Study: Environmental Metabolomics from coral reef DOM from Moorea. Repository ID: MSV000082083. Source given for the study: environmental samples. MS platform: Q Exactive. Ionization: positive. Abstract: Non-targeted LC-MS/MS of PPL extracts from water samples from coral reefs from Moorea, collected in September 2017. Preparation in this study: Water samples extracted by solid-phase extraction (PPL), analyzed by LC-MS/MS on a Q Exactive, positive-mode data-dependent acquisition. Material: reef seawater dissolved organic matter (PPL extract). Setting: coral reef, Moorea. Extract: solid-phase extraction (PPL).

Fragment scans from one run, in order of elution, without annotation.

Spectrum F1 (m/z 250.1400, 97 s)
- Low: 126.055, 176.106, 190.086, 190.122, 204.103, 204.138, 206.118, 232.096
- Mid: 232.133
- Top: 250.143

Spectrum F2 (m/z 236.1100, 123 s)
- Low: 117.055, 190.122, 200.107, 218.153
- Mid: 86.060, 218.118
- Top: 159.065

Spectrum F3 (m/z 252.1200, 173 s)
- Mid: 188.107, 216.102
- High: 206.118
- Top: 105.070, 234.113, 252.123

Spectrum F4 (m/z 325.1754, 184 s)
- Mid: 155.070
- High: 124.076, 218.118, 250.144, 278.139, 307.128, 307.166
- Top: 136.076, 153.102, 325.178

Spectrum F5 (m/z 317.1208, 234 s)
- Low: 107.086, 119.086, 145.101, 158.081, 229.135, 289.094, 299.101, 299.134
- Mid: 257.131
- Top: 317.120

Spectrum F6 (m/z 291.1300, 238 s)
- Mid: 200.107, 228.102, 230.120, 246.112, 247.144
- High: 124.076, 273.123, 274.107
- Top: 245.129, 291.134

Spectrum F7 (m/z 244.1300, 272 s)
- Top: 107.049, 138.091, 244.133

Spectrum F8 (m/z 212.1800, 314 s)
- High: 152.143
- Top: 170.154

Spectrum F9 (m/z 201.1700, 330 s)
- Low: 81.070
- Mid: 82.073, 140.143, 166.142
- High: 141.147
- Top: 183.169

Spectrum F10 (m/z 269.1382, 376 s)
- High: 107.086, 135.080, 191.107, 195.101, 205.123, 219.102, 223.132, 233.117
- Top: 251.127, 269.136

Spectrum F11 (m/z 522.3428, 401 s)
- High: 89.060, 95.086, 99.044, 107.085, 109.065, 110.096, 119.086, 487.189, 504.332
- Top: 522.347

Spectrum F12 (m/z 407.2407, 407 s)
- Mid: 93.070, 119.085, 343.192, 371.185
- High: 95.085, 329.139, 343.154, 389.155, 389.238
- Top: 407.241

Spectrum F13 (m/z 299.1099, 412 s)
- High: 95.086, 107.086, 109.101, 119.085, 133.101, 161.096, 203.107, 217.123, 221.117
- Top: 299.108

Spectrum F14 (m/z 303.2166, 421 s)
- Top: 85.029, 85.101, 93.070, 95.086, 107.086, 109.101, 113.096, 119.086, 257.154, 285.149

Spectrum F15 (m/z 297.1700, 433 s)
- High: 95.086, 107.086, 119.086, 135.081, 145.101, 159.117, 173.133, 185.133, 187.148
- Top: 297.168

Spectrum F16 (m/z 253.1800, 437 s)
- High: 99.081, 107.086, 119.086, 123.081, 133.101, 137.096, 193.159
- Top: 177.128, 221.154, 253.178

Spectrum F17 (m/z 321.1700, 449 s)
- Mid: 95.086, 145.101, 159.117, 215.143, 243.138, 257.154, 285.148
- High: 275.163, 303.158
- Top: 321.167

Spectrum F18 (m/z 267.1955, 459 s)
- Mid: 81.070, 119.086, 189.128, 217.123
- High: 133.101, 151.112, 207.139, 235.133, 249.149
- Top: 267.194

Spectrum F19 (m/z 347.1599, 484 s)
- High: 81.070, 121.101, 145.101
- Top: 93.070, 95.086, 107.086, 133.101, 283.169, 301.179, 329.175

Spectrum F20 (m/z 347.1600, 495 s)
- Mid: 329.174
- High: 183.063
- Top: 311.183

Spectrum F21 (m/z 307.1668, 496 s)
- High: 81.070, 95.086, 161.133, 203.143
- Top: 91.054, 119.086, 133.101, 175.148, 221.154, 289.180

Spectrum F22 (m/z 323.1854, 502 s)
- High: 105.070, 107.085, 133.101, 159.117, 213.091, 291.159, 305.174
- Top: 255.138, 273.148, 323.184

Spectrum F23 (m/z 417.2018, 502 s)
- Low: 81.072, 123.083, 242.978
- Mid: 239.126, 363.215
- Top: 381.225, 417.200

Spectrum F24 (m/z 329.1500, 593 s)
- Low: 239.164
- Mid: 193.159, 221.154
- Top: 293.172, 329.149

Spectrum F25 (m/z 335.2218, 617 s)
- High: 81.070, 85.101, 133.101, 151.112, 165.128, 303.232
- Top: 95.086, 113.096, 249.185, 335.219

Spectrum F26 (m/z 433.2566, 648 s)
- Low: 143.070
- Mid: 81.070, 95.086, 104.972, 109.101, 119.085, 153.089
- Top: 211.131, 229.141, 293.112

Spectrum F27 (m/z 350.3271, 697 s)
- Top: 115.112, 151.097, 332.238

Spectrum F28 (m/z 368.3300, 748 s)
- Low: 90.977, 336.270
- Mid: 118.086
- Top: 368.330

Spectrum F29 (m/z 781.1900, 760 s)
- Mid: 287.009, 299.063, 300.064, 301.058, 302.059, 357.068, 358.071, 361.028
- High: 91.058
- Top: 781.188

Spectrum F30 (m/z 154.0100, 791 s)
- High: 89.002, 89.951, 90.001, 99.006, 101.011, 113.964, 130.977, 130.989
- Top: 84.960, 112.967
